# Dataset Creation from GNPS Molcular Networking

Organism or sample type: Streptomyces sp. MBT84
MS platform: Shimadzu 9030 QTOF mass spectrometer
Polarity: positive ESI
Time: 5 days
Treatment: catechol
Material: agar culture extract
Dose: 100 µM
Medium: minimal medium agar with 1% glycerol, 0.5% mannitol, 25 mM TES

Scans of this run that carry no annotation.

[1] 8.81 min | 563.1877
strong (>30%): 563.188 535.187
medium (5-30%): 545.180
weak (<5%): 373.102 391.114 345.103 111.044 349.105 399.125 417.132 344.101 534.184 519.168 389.103 371.093 483.145 335.081 533.182 348.094 545.142 153.055 305.082 333.078 331.097 319.096 389.126 239.093

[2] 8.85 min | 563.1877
strong (>30%): 563.190
medium (5-30%): 535.188 545.181
weak (<5%): 373.104 391.118 399.124 111.045 389.132

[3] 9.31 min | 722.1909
strong (>30%): 162.022
medium (5-30%): 561.174 722.187 387.087
weak (<5%): 593.146

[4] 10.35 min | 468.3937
strong (>30%): 368.352 283.175
medium (5-30%): 311.295 133.086 328.322 177.113
weak (<5%): 195.124 412.378

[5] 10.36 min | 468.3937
strong (>30%): 368.352 283.175
medium (5-30%): 133.086 328.322 177.112 311.295 195.123 239.149
weak (<5%): 412.380

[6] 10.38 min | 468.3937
strong (>30%): 283.175 368.352 133.086
medium (5-30%): 177.112 311.295 328.320 195.122 239.148

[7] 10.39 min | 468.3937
strong (>30%): 283.175 368.353 133.086
medium (5-30%): 177.112 311.294 328.322
weak (<5%): 195.122 239.150

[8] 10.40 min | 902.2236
strong (>30%): 861.210
medium (5-30%): 856.203
weak (<5%): 860.208

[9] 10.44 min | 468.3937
strong (>30%): 283.175 133.086
medium (5-30%): 177.112 368.352 239.149 195.122
weak (<5%): 328.322

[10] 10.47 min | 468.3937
strong (>30%): 283.175 133.086
medium (5-30%): 177.112 368.351 239.148
weak (<5%): 195.123

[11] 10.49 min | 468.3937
strong (>30%): 283.175 133.086
medium (5-30%): 177.112 195.122 368.352 239.149

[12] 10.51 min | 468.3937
strong (>30%): 283.175 133.086
medium (5-30%): 177.112 368.353 195.123 239.150
weak (<5%): 221.139
